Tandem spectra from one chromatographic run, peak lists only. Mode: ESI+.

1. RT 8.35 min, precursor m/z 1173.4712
m/z (Th) | 587.2264 | 589.2355 | 588.2289 | 591.3428 | 826.5181 | 226.9544 | 556.2552 | 920.7006 | 1047.6576 | 796.4103
Int. | 999 | 267 | 207 | 98 | 91 | 87 | 82 | 82 | 78 | 77

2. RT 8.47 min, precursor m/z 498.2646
m/z (Th) | 341.1779 | 331.1630 | 313.1492 | 347.1455 | 361.1573 | 361.6631 | 219.0544 | 97.0330 | 359.1955 | 342.1795
Int. | 999 | 522 | 494 | 424 | 376 | 288 | 270 | 256 | 251 | 233

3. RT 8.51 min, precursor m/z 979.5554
m/z (Th) | 404.9027 | 382.2871 | 909.5092 | 348.9620 | 159.9636 | 618.1465 | 795.7480 | 910.5602 | 379.7833 | 832.7151
Int. | 999 | 948 | 915 | 882 | 815 | 815 | 766 | 766 | 749 | 749

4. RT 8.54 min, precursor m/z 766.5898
m/z (Th) | 184.0732 | 766.5793 | 393.2312 | 351.2006 | 381.2949 | 415.8207 | 185.0761 | 242.9187 | 226.9587 | 617.1981
Int. | 999 | 154 | 80 | 67 | 66 | 65 | 64 | 61 | 59 | 57

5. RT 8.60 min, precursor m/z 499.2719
m/z (Th) | 226.9477 | 341.1801 | 315.1577 | 361.1550 | 342.1893 | 342.2428 | 359.2591 | 381.6895 | 496.3252 | 92.0541
Int. | 999 | 986 | 866 | 430 | 275 | 243 | 240 | 237 | 225 | 212

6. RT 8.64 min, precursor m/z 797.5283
m/z (Th) | 184.0733 | 794.6215 | 185.0729 | 795.6130 | 333.2423 | 133.1040 | 125.0010 | 495.2783 | 104.1109 | 157.1095
Int. | 999 | 210 | 194 | 194 | 191 | 153 | 141 | 129 | 109 | 107

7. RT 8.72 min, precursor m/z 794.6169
m/z (Th) | 184.0732 | 185.0766 | 794.6162 | 158.9613 | 563.7924 | 226.9538 | 658.4122 | 503.7885 | 733.4948 | 732.5052
Int. | 999 | 303 | 161 | 158 | 148 | 140 | 135 | 133 | 130 | 125

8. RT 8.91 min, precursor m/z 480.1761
m/z (Th) | 439.1455 | 441.1407 | 301.1987 | 218.8909 | 440.1434 | 442.1468 | 231.1233 | 303.1993 | 228.8833 | 261.1554
Int. | 999 | 623 | 212 | 194 | 181 | 180 | 171 | 154 | 145 | 103

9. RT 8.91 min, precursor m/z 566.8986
m/z (Th) | 226.9528 | 208.9510 | 564.4346 | 365.2915 | 452.8207 | 532.2723 | 140.9567 | 226.9765 | 371.1689 | 318.2654
Int. | 999 | 171 | 168 | 165 | 159 | 159 | 156 | 153 | 150 | 144

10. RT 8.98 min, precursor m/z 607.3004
m/z (Th) | 333.2413 | 200.9508 | 161.1337 | 547.2779 | 589.4180 | 199.1431 | 373.2618 | 298.2193 | 158.1031 | 276.2124
Int. | 999 | 889 | 807 | 725 | 636 | 609 | 513 | 500 | 458 | 458

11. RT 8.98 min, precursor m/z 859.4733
m/z (Th) | 791.4744 | 792.4887 | 465.1988 | 557.2754 | 311.9351 | 399.9054 | 558.8603 | 660.0627 | 660.8248 | 798.5202
Int. | 999 | 409 | 132 | 119 | 90 | 90 | 87 | 87 | 85 | 84

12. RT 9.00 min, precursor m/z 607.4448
m/z (Th) | 200.9540 | 547.2863 | 175.1859 | 259.2171 | 417.8040 | 333.2459 | 301.1618 | 343.2023 | 363.2372 | 177.1671
Int. | 999 | 371 | 351 | 314 | 310 | 294 | 282 | 270 | 250 | 246

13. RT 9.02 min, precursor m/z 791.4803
m/z (Th) | 184.0753 | 791.4785 | 516.2607 | 729.4794 | 226.9486 | 788.5513 | 515.2675 | 185.0766 | 381.3056 | 489.2647
Int. | 999 | 654 | 203 | 168 | 160 | 145 | 135 | 98 | 95 | 93

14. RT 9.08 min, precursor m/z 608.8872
m/z (Th) | 200.9554 | 607.2929 | 226.9482 | 404.9268 | 245.0133 | 249.1175 | 606.4263 | 593.3873 | 443.3081 | 456.3675
Int. | 999 | 198 | 191 | 158 | 147 | 137 | 133 | 130 | 126 | 123

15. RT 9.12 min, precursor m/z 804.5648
m/z (Th) | 804.5553 | 265.9602 | 801.5748 | 464.9074 | 226.9524 | 184.0701 | 447.3329 | 665.5610 | 362.9301 | 739.9451
Int. | 999 | 223 | 191 | 188 | 175 | 172 | 172 | 172 | 162 | 159

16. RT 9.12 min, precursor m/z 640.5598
m/z (Th) | 640.5544 | 638.5475 | 518.5234 | 297.1970 | 226.9493 | 151.1484 | 500.4883 | 297.2271 | 501.3039 | 134.9962
Int. | 999 | 424 | 402 | 399 | 290 | 244 | 244 | 240 | 226 | 222

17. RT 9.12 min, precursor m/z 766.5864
m/z (Th) | 184.0746 | 766.5859 | 362.9355 | 420.8728 | 226.9547 | 430.9209 | 700.7794 | 640.4240 | 288.9271 | 699.4839
Int. | 999 | 264 | 169 | 103 | 100 | 92 | 92 | 82 | 81 | 81

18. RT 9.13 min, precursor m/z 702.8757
m/z (Th) | 226.9525 | 362.9223 | 200.9599 | 445.3136 | 643.4999 | 211.0741 | 546.8395 | 519.8713 | 611.8953 | 164.1111
Int. | 999 | 247 | 173 | 136 | 136 | 134 | 131 | 129 | 126 | 124

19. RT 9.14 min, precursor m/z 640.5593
m/z (Th) | 640.5508 | 638.5241 | 297.2049 | 518.4887 | 267.2738 | 226.9489 | 625.4228 | 127.1049 | 392.8169 | 298.2072
Int. | 999 | 457 | 450 | 437 | 294 | 281 | 271 | 215 | 215 | 205

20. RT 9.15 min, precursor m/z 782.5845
m/z (Th) | 184.0735 | 764.5575 | 185.0762 | 765.5664 | 698.7725 | 647.3061 | 504.8832 | 655.7794 | 425.3343 | 443.0533
Int. | 999 | 160 | 136 | 126 | 109 | 90 | 87 | 79 | 78 | 78

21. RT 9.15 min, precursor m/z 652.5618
m/z (Th) | 165.1649 | 207.1783 | 226.9491 | 200.9539 | 174.9513 | 312.9586 | 244.9203 | 294.9460 | 618.4050 | 291.2017
Int. | 999 | 922 | 836 | 701 | 663 | 615 | 557 | 557 | 547 | 528

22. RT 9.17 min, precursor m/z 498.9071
m/z (Th) | 158.9650 | 226.9507 | 231.1440 | 390.8344 | 325.8685 | 217.0158 | 315.8833 | 322.8720 | 227.9448 | 123.0428
Int. | 999 | 340 | 204 | 151 | 148 | 139 | 133 | 130 | 124 | 121

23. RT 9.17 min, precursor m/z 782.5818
m/z (Th) | 184.0743 | 185.0738 | 764.5507 | 226.9524 | 203.1486 | 378.9032 | 437.1986 | 242.9211 | 195.1059 | 429.2289
Int. | 999 | 234 | 165 | 145 | 114 | 103 | 98 | 94 | 93 | 89

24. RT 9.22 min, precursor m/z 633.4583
m/z (Th) | 226.9513 | 413.3003 | 359.2431 | 375.2697 | 147.1277 | 200.9559 | 358.1477 | 173.1322 | 434.8664 | 230.1793
Int. | 999 | 124 | 121 | 108 | 106 | 106 | 106 | 104 | 104 | 100

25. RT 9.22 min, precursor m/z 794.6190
m/z (Th) | 184.0733 | 197.1261 | 491.2679 | 226.9456 | 549.8141 | 200.9615 | 110.1055 | 184.1068 | 791.6138 | 185.0759
Int. | 999 | 193 | 183 | 172 | 158 | 133 | 129 | 129 | 129 | 127

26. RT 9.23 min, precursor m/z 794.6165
m/z (Th) | 184.0724 | 226.9547 | 404.1689 | 519.1785 | 320.1556 | 318.8856 | 388.8491 | 630.7665 | 578.7392 | 736.4407
Int. | 999 | 152 | 121 | 110 | 105 | 103 | 103 | 103 | 101 | 101

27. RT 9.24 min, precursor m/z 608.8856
m/z (Th) | 200.9506 | 158.9629 | 201.9557 | 270.9911 | 136.1191 | 202.9553 | 496.2782 | 294.9377 | 135.0054 | 307.2063
Int. | 999 | 268 | 206 | 203 | 152 | 147 | 142 | 139 | 134 | 134

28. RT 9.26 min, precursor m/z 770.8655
m/z (Th) | 226.9514 | 184.0724 | 413.2539 | 430.9085 | 362.9285 | 414.2737 | 430.9999 | 124.9999 | 158.9635 | 244.9634
Int. | 999 | 637 | 351 | 349 | 338 | 302 | 178 | 165 | 162 | 148

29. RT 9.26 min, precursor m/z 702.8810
m/z (Th) | 226.9517 | 294.9337 | 336.9401 | 400.2507 | 432.8487 | 226.8915 | 329.1786 | 430.9146 | 275.1279 | 311.2563
Int. | 999 | 372 | 179 | 132 | 132 | 125 | 125 | 125 | 123 | 123

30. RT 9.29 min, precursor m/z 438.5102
m/z (Th) | 438.5045 | 233.1459 | 123.0432 | 381.3060 | 249.1651 | 284.2914 | 349.1747 | 186.2146 | 326.2108 | 335.1460
Int. | 999 | 122 | 101 | 92 | 89 | 87 | 82 | 80 | 78 | 75

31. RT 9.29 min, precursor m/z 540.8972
m/z (Th) | 200.9528 | 123.0410 | 492.5680 | 239.1000 | 135.0030 | 538.6107 | 270.9816 | 495.8331 | 230.9359 | 539.1777
Int. | 999 | 138 | 133 | 131 | 122 | 115 | 112 | 108 | 105 | 105

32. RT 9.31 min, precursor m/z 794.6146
m/z (Th) | 184.0740 | 794.6086 | 755.7088 | 304.1035 | 733.5305 | 185.0802 | 750.8256 | 603.4511 | 791.5093 | 146.9808
Int. | 999 | 168 | 107 | 97 | 88 | 86 | 86 | 83 | 83 | 80

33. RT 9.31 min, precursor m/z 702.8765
m/z (Th) | 226.9506 | 362.9254 | 361.0923 | 449.2865 | 452.2569 | 481.2109 | 429.2126 | 484.7098 | 158.9676 | 396.3186
Int. | 999 | 227 | 218 | 147 | 145 | 145 | 142 | 142 | 139 | 139

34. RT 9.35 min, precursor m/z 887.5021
m/z (Th) | 819.5073 | 820.5119 | 821.5256 | 816.5919 | 146.9815 | 362.9458 | 701.7975 | 718.3486 | 822.4879 | 420.9019
Int. | 999 | 436 | 211 | 161 | 159 | 154 | 144 | 139 | 139 | 134

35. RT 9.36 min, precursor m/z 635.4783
m/z (Th) | 226.9528 | 158.9645 | 362.9129 | 333.2543 | 359.2526 | 333.2307 | 166.1265 | 211.1438 | 227.9520 | 410.7846
Int. | 999 | 662 | 319 | 283 | 271 | 233 | 182 | 176 | 173 | 170

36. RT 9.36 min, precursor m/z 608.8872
m/z (Th) | 200.9550 | 336.9289 | 270.9841 | 135.0056 | 201.9613 | 159.9694 | 250.1122 | 135.0611 | 123.0457 | 454.8191
Int. | 999 | 462 | 250 | 240 | 216 | 197 | 188 | 185 | 173 | 173

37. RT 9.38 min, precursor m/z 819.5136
m/z (Th) | 819.5015 | 226.9491 | 817.5997 | 816.5861 | 472.9229 | 757.4987 | 434.8936 | 480.9286 | 611.7768 | 340.9127
Int. | 999 | 390 | 372 | 366 | 183 | 183 | 164 | 145 | 145 | 143

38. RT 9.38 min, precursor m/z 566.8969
m/z (Th) | 226.9517 | 158.9666 | 294.9258 | 564.4401 | 250.8740 | 227.9612 | 451.8309 | 200.9513 | 90.9761 | 454.8607
Int. | 999 | 413 | 202 | 195 | 189 | 170 | 150 | 147 | 144 | 141

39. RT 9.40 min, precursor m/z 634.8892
m/z (Th) | 226.9510 | 294.9268 | 158.9626 | 159.9661 | 348.9025 | 352.9102 | 502.8140 | 482.3774 | 362.9147 | 632.3990
Int. | 999 | 135 | 134 | 97 | 88 | 88 | 86 | 79 | 78 | 77

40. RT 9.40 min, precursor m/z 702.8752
m/z (Th) | 226.9496 | 362.9294 | 158.9642 | 294.9336 | 249.1112 | 365.8808 | 430.9173 | 353.1046 | 227.9502 | 700.4821
Int. | 999 | 247 | 225 | 182 | 140 | 140 | 139 | 135 | 115 | 109

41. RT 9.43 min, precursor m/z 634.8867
m/z (Th) | 226.9530 | 158.9640 | 217.1049 | 430.8987 | 362.9338 | 294.9291 | 407.2026 | 362.8473 | 567.1348 | 228.9598
Int. | 999 | 328 | 148 | 148 | 146 | 135 | 135 | 117 | 113 | 106

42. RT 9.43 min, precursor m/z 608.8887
m/z (Th) | 200.9545 | 270.9762 | 226.9628 | 252.8802 | 413.2691 | 249.1595 | 158.9591 | 590.6299 | 606.4194 | 336.9228
Int. | 999 | 314 | 244 | 219 | 212 | 200 | 187 | 178 | 171 | 168

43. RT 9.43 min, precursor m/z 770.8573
m/z (Th) | 184.0740 | 430.9090 | 226.9519 | 768.6048 | 367.2924 | 158.9634 | 185.0816 | 227.9534 | 413.2812 | 703.5121
Int. | 999 | 587 | 430 | 206 | 185 | 179 | 166 | 166 | 160 | 157

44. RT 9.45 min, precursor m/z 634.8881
m/z (Th) | 226.9514 | 158.9612 | 362.9383 | 201.1323 | 294.9377 | 444.8115 | 200.9573 | 228.9555 | 394.9034 | 132.9921
Int. | 999 | 194 | 156 | 147 | 141 | 136 | 125 | 110 | 110 | 106

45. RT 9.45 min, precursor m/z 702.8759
m/z (Th) | 226.9524 | 362.9297 | 158.9633 | 294.9366 | 135.1189 | 121.0647 | 228.9556 | 250.1878 | 349.2686 | 430.8656
Int. | 999 | 454 | 332 | 236 | 159 | 151 | 149 | 146 | 138 | 135

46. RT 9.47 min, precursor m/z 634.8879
m/z (Th) | 226.9529 | 158.9590 | 569.3282 | 558.8398 | 198.0665 | 483.3610 | 294.9407 | 139.0115 | 425.8711 | 324.1822
Int. | 999 | 328 | 201 | 171 | 162 | 152 | 149 | 142 | 140 | 137

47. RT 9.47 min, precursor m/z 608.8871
m/z (Th) | 200.9550 | 226.9440 | 135.0072 | 202.9899 | 270.9704 | 570.8964 | 158.9708 | 201.9595 | 300.0875 | 556.8374
Int. | 999 | 397 | 174 | 171 | 152 | 149 | 144 | 141 | 141 | 141

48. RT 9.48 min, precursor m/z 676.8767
m/z (Th) | 200.9547 | 226.9499 | 336.9274 | 158.9622 | 165.1626 | 611.4352 | 362.9363 | 617.4746 | 406.9554 | 336.8854
Int. | 999 | 767 | 445 | 202 | 178 | 178 | 171 | 169 | 165 | 162

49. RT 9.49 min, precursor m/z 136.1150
m/z (Th) | 121.0894 | 120.0822 | 106.0665 | 136.1117 | 93.0717 | 91.0545 | 134.0984 | 103.0616 | 118.0654 | 105.0603
Int. | 999 | 670 | 582 | 500 | 175 | 103 | 96 | 91 | 90 | 79

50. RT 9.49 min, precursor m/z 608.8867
m/z (Th) | 200.9532 | 336.9298 | 270.9673 | 226.9500 | 132.9960 | 243.2191 | 172.1170 | 141.9553 | 201.9563 | 327.3468
Int. | 999 | 324 | 292 | 231 | 222 | 193 | 181 | 166 | 164 | 164

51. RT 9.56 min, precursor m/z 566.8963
m/z (Th) | 226.9511 | 158.9654 | 565.3816 | 309.1437 | 216.9270 | 322.8684 | 325.2126 | 413.1429 | 159.9666 | 200.9444
Int. | 999 | 271 | 153 | 122 | 110 | 107 | 105 | 105 | 103 | 99

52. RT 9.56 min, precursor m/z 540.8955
m/z (Th) | 200.9526 | 270.9773 | 338.9204 | 201.9485 | 197.0826 | 158.9653 | 503.1770 | 538.3328 | 539.2844 | 538.5969
Int. | 999 | 219 | 148 | 145 | 129 | 126 | 126 | 119 | 119 | 117

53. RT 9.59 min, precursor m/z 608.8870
m/z (Th) | 200.9527 | 336.9238 | 268.9390 | 269.9419 | 430.9241 | 251.1302 | 576.3818 | 253.0989 | 171.1065 | 277.2132
Int. | 999 | 477 | 328 | 259 | 259 | 256 | 214 | 211 | 207 | 200

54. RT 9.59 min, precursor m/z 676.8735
m/z (Th) | 336.9260 | 472.9103 | 404.9162 | 158.9634 | 226.9571 | 200.9500 | 496.3449 | 307.1219 | 327.2661 | 542.1276
Int. | 999 | 398 | 386 | 292 | 280 | 250 | 177 | 165 | 165 | 156

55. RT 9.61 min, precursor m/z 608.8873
m/z (Th) | 200.9520 | 226.9514 | 350.9037 | 336.9263 | 249.1617 | 134.9988 | 158.9674 | 294.9336 | 268.9454 | 202.9487
Int. | 999 | 199 | 147 | 138 | 136 | 131 | 131 | 118 | 116 | 114

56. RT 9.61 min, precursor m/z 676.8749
m/z (Th) | 200.9551 | 336.9287 | 226.9512 | 158.9629 | 270.9957 | 349.1314 | 394.1608 | 365.1296 | 333.2008 | 265.9680
Int. | 999 | 568 | 334 | 245 | 220 | 174 | 166 | 163 | 148 | 146

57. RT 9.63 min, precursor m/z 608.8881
m/z (Th) | 200.9558 | 336.9283 | 135.0026 | 201.9632 | 90.9753 | 341.0791 | 158.9681 | 226.9484 | 408.8754 | 248.8739
Int. | 999 | 282 | 238 | 203 | 170 | 164 | 161 | 150 | 150 | 148

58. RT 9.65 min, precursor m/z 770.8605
m/z (Th) | 226.9535 | 184.0706 | 430.9178 | 362.9276 | 158.9664 | 498.8985 | 356.1559 | 364.9304 | 441.2806 | 185.0771
Int. | 999 | 847 | 493 | 377 | 350 | 225 | 143 | 143 | 127 | 125

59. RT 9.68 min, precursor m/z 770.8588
m/z (Th) | 226.9532 | 362.9214 | 184.0707 | 430.9064 | 294.9344 | 395.2328 | 308.9110 | 404.9241 | 431.9331 | 293.1735
Int. | 999 | 884 | 670 | 620 | 478 | 199 | 183 | 180 | 180 | 174

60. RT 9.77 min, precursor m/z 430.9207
m/z (Th) | 158.9649 | 226.9535 | 429.3240 | 90.9752 | 428.3120 | 311.2932 | 267.0878 | 162.9380 | 223.0983 | 227.9579
Int. | 999 | 389 | 324 | 226 | 142 | 127 | 122 | 118 | 115 | 115

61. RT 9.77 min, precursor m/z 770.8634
m/z (Th) | 226.9513 | 362.9307 | 184.0757 | 294.9348 | 430.9146 | 413.2665 | 767.6032 | 336.9271 | 529.4446 | 584.2527
Int. | 999 | 646 | 593 | 340 | 202 | 177 | 151 | 141 | 136 | 134

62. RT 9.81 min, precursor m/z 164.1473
m/z (Th) | 134.0964 | 135.1044 | 149.1207 | 148.1154 | 121.1056 | 116.0607 | 146.0870 | 136.1079 | 106.0646 | 103.0537
Int. | 999 | 914 | 284 | 225 | 129 | 115 | 115 | 114 | 104 | 102

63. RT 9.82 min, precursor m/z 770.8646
m/z (Th) | 226.9497 | 362.9264 | 184.0713 | 430.9095 | 363.9325 | 428.2728 | 294.9403 | 227.9496 | 158.9581 | 295.9387
Int. | 999 | 522 | 467 | 298 | 138 | 130 | 129 | 123 | 109 | 107

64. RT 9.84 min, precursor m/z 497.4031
m/z (Th) | 497.3972 | 158.9657 | 226.9528 | 248.9354 | 268.2623 | 451.8807 | 140.9613 | 205.9754 | 176.9812 | 327.1311
Int. | 999 | 404 | 299 | 49 | 49 | 45 | 44 | 44 | 43 | 43

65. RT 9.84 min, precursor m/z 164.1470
m/z (Th) | 135.1048 | 134.0963 | 120.0834 | 148.1096 | 119.0741 | 149.1215 | 121.0905 | 164.1501 | 106.0674 | 94.0663
Int. | 999 | 545 | 391 | 279 | 261 | 246 | 244 | 221 | 181 | 171

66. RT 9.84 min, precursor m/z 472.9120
m/z (Th) | 200.9522 | 91.0622 | 412.8385 | 129.9907 | 249.1615 | 471.3344 | 411.2469 | 90.9748 | 226.9532 | 247.9160
Int. | 999 | 230 | 179 | 162 | 154 | 154 | 148 | 145 | 142 | 142

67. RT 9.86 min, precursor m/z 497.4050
m/z (Th) | 158.9646 | 226.9495 | 90.9758 | 169.0522 | 200.9560 | 494.5706 | 159.9694 | 227.9566 | 457.3025 | 364.3780
Int. | 999 | 430 | 166 | 100 | 100 | 95 | 92 | 84 | 73 | 71

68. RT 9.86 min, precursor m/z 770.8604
m/z (Th) | 226.9504 | 362.9280 | 184.0753 | 158.9639 | 430.9157 | 294.9335 | 294.9588 | 185.0769 | 228.9553 | 658.8129
Int. | 999 | 509 | 482 | 291 | 245 | 165 | 135 | 133 | 119 | 105

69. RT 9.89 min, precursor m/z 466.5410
m/z (Th) | 298.9031 | 123.0430 | 158.9631 | 464.3014 | 160.9721 | 242.2843 | 178.9592 | 226.9489 | 135.0004 | 197.9744
Int. | 999 | 923 | 848 | 772 | 727 | 711 | 696 | 696 | 666 | 651

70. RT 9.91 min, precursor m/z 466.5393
m/z (Th) | 242.2871 | 230.9292 | 129.9882 | 277.1417 | 378.2101 | 181.0818 | 123.0450 | 158.9708 | 316.9135 | 253.1003
Int. | 999 | 670 | 647 | 647 | 626 | 560 | 527 | 516 | 494 | 483

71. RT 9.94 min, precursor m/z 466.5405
m/z (Th) | 242.2880 | 214.2505 | 392.2746 | 243.2773 | 235.1240 | 128.9553 | 407.2233 | 308.8513 | 369.3519 | 255.1078
Int. | 999 | 557 | 486 | 477 | 442 | 433 | 424 | 415 | 407 | 380

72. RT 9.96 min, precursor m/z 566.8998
m/z (Th) | 226.9512 | 158.9625 | 294.9387 | 227.9620 | 129.9903 | 228.9552 | 159.9708 | 502.9067 | 564.2341 | 371.1830
Int. | 999 | 575 | 109 | 73 | 63 | 61 | 60 | 60 | 58 | 57

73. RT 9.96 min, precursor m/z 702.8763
m/z (Th) | 226.9509 | 362.9220 | 294.9424 | 158.9667 | 364.9100 | 430.9195 | 363.9222 | 364.9404 | 200.9503 | 232.8958
Int. | 999 | 600 | 335 | 262 | 173 | 157 | 142 | 121 | 112 | 107

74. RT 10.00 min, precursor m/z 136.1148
m/z (Th) | 121.0902 | 120.0834 | 136.1132 | 134.0979 | 106.0679 | 122.0881 | 93.0708 | 119.0731 | 107.0676 | 89.0401
Int. | 999 | 494 | 307 | 214 | 187 | 120 | 109 | 66 | 52 | 44

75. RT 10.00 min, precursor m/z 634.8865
m/z (Th) | 226.9523 | 158.9642 | 362.9270 | 294.9420 | 482.5029 | 337.2164 | 227.9492 | 366.9204 | 165.0998 | 383.2533
Int. | 999 | 143 | 127 | 99 | 67 | 63 | 62 | 62 | 61 | 59

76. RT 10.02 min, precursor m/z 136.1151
m/z (Th) | 121.0900 | 120.0815 | 136.1127 | 134.0967 | 106.0658 | 122.0946 | 125.0850 | 91.0576 | 119.0689 | 94.0647
Int. | 999 | 590 | 515 | 162 | 146 | 142 | 73 | 72 | 72 | 71

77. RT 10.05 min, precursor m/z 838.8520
m/z (Th) | 226.9513 | 430.9138 | 362.9272 | 294.9403 | 498.8964 | 773.5275 | 216.9161 | 466.5334 | 158.9629 | 364.9030
Int. | 999 | 894 | 657 | 345 | 276 | 232 | 178 | 162 | 160 | 152

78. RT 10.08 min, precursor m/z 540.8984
m/z (Th) | 200.9523 | 135.0019 | 430.1178 | 226.9484 | 270.9787 | 538.5779 | 202.9567 | 336.9268 | 158.9612 | 202.9992
Int. | 999 | 186 | 128 | 117 | 108 | 108 | 89 | 87 | 85 | 81

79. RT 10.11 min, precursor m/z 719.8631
m/z (Th) | 226.9514 | 242.9395 | 310.9315 | 132.9896 | 517.0164 | 519.8031 | 539.8438 | 623.7921 | 650.9018 | 243.9424
Int. | 999 | 366 | 273 | 179 | 176 | 173 | 170 | 167 | 164 | 161

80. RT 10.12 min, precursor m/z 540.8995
m/z (Th) | 200.9519 | 135.0001 | 201.9505 | 218.0636 | 197.9758 | 399.1442 | 270.9758 | 204.9310 | 265.9493 | 202.9529
Int. | 999 | 393 | 265 | 173 | 138 | 138 | 133 | 130 | 127 | 125

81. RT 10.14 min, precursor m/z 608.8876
m/z (Th) | 200.9530 | 336.9180 | 249.1587 | 150.1296 | 226.9527 | 476.3042 | 129.9840 | 250.1681 | 325.6825 | 607.2804
Int. | 999 | 213 | 126 | 124 | 119 | 115 | 111 | 109 | 109 | 107

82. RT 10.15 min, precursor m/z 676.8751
m/z (Th) | 200.9510 | 336.9303 | 226.9515 | 270.9747 | 268.9393 | 294.9494 | 201.9539 | 158.9607 | 466.5390 | 390.9455
Int. | 999 | 524 | 444 | 294 | 183 | 159 | 153 | 139 | 137 | 128

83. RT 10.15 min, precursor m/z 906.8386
m/z (Th) | 226.9530 | 430.9118 | 498.8974 | 362.9248 | 566.8850 | 294.9378 | 601.1801 | 174.9539 | 485.9252 | 499.9029
Int. | 999 | 971 | 887 | 622 | 460 | 293 | 283 | 279 | 279 | 270

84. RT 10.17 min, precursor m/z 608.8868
m/z (Th) | 200.9519 | 270.9762 | 135.0045 | 158.9671 | 311.2992 | 218.9086 | 336.9313 | 281.1059 | 297.0004 | 268.9608
Int. | 999 | 342 | 198 | 167 | 138 | 136 | 134 | 120 | 119 | 117

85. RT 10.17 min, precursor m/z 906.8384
m/z (Th) | 226.9482 | 362.9248 | 566.8852 | 158.9687 | 499.8989 | 498.8989 | 430.9144 | 568.9025 | 500.8980 | 332.9453
Int. | 999 | 582 | 545 | 492 | 417 | 411 | 314 | 230 | 212 | 193

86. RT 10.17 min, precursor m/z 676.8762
m/z (Th) | 200.9531 | 336.9280 | 158.9620 | 226.9511 | 135.0053 | 362.9335 | 466.5405 | 670.7921 | 291.2392 | 366.8987
Int. | 999 | 483 | 369 | 334 | 237 | 197 | 184 | 182 | 177 | 150

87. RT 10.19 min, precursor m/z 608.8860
m/z (Th) | 200.9541 | 336.9248 | 270.9716 | 135.0055 | 158.9687 | 298.9313 | 276.1200 | 378.9106 | 470.3730 | 266.1614
Int. | 999 | 239 | 193 | 159 | 154 | 126 | 120 | 109 | 109 | 107

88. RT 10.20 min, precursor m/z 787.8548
m/z (Th) | 226.9478 | 379.9206 | 533.9229 | 404.9198 | 362.9307 | 310.9320 | 446.8880 | 430.9193 | 447.8970 | 786.0400
Int. | 999 | 425 | 299 | 296 | 275 | 269 | 248 | 245 | 245 | 217

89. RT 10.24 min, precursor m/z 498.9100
m/z (Th) | 158.9644 | 226.9524 | 294.9218 | 228.9594 | 303.2538 | 224.9769 | 179.1028 | 128.9579 | 90.9823 | 227.9555
Int. | 999 | 848 | 128 | 110 | 108 | 106 | 98 | 92 | 90 | 90

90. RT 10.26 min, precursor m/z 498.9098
m/z (Th) | 158.9641 | 226.9508 | 227.9528 | 294.9489 | 90.9788 | 496.5633 | 389.1837 | 190.0465 | 347.1722 | 295.7114
Int. | 999 | 517 | 138 | 119 | 109 | 100 | 99 | 95 | 93 | 87

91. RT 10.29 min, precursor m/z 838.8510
m/z (Th) | 430.9134 | 226.9515 | 362.9243 | 294.9309 | 498.9032 | 158.9672 | 566.8784 | 837.0568 | 773.6053 | 431.9292
Int. | 999 | 714 | 668 | 291 | 234 | 223 | 175 | 169 | 156 | 153

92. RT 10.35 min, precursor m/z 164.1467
m/z (Th) | 134.0976 | 135.1055 | 148.1126 | 149.1177 | 120.0810 | 136.1056 | 134.1261 | 147.1056 | 119.0781 | 164.1444
Int. | 999 | 899 | 364 | 224 | 208 | 176 | 147 | 129 | 125 | 105

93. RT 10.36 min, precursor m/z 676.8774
m/z (Th) | 200.9521 | 336.9303 | 270.9785 | 226.9532 | 404.9125 | 578.8590 | 309.0429 | 135.0039 | 422.8930 | 450.3654
Int. | 999 | 686 | 606 | 330 | 290 | 182 | 159 | 151 | 151 | 151

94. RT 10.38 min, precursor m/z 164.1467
m/z (Th) | 134.0969 | 135.1034 | 136.1081 | 148.1120 | 149.1182 | 150.1268 | 120.0821 | 132.0773 | 133.0717 | 137.1104
Int. | 999 | 772 | 237 | 225 | 220 | 190 | 141 | 135 | 133 | 122

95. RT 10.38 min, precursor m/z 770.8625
m/z (Th) | 226.9499 | 430.9099 | 362.9244 | 184.0737 | 294.9338 | 227.9575 | 376.4318 | 430.9790 | 462.3473 | 362.8377
Int. | 999 | 534 | 480 | 347 | 265 | 150 | 115 | 111 | 106 | 104

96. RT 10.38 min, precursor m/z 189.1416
m/z (Th) | 134.0966 | 149.1161 | 172.1076 | 161.1209 | 160.1070 | 173.1105 | 135.1043 | 159.0888 | 148.1169 | 133.8880
Int. | 999 | 591 | 351 | 222 | 195 | 192 | 177 | 168 | 159 | 144

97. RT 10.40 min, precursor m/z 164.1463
m/z (Th) | 135.1041 | 134.0966 | 121.0870 | 149.1171 | 136.1088 | 164.1444 | 148.1129 | 120.0806 | 117.0594 | 151.1325
Int. | 999 | 815 | 355 | 331 | 324 | 192 | 187 | 184 | 112 | 110

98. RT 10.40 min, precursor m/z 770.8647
m/z (Th) | 226.9488 | 362.9232 | 430.9097 | 294.9413 | 184.0717 | 158.9605 | 413.2612 | 634.8810 | 556.8822 | 228.2085
Int. | 999 | 678 | 369 | 310 | 302 | 255 | 152 | 128 | 113 | 102

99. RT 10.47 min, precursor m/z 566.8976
m/z (Th) | 226.9525 | 158.9645 | 90.9751 | 189.0856 | 159.9667 | 230.9279 | 295.0901 | 565.3962 | 277.1827 | 369.0793
Int. | 999 | 435 | 92 | 49 | 48 | 48 | 45 | 45 | 43 | 43

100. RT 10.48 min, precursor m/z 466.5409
m/z (Th) | 129.9946 | 214.2501 | 226.9431 | 295.0867 | 242.2843 | 240.0584 | 243.2884 | 135.0032 | 158.9635 | 259.1316
Int. | 999 | 858 | 807 | 756 | 691 | 653 | 653 | 640 | 627 | 576

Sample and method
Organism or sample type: Acropora yongei
Acquired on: maXis
Preparation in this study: Coral tissue extracted in 70% methanol, amitriptyline standard added, methanol blanks on 96-well plates; UPLC C18 with maXis Q-TOF, positive ESI, data-dependent MS/MS.
Extract: 70% methanol
Material: coral tissue extract
Method: C18 UPLC, positive ESI, maXis Q-TOF
Dataset: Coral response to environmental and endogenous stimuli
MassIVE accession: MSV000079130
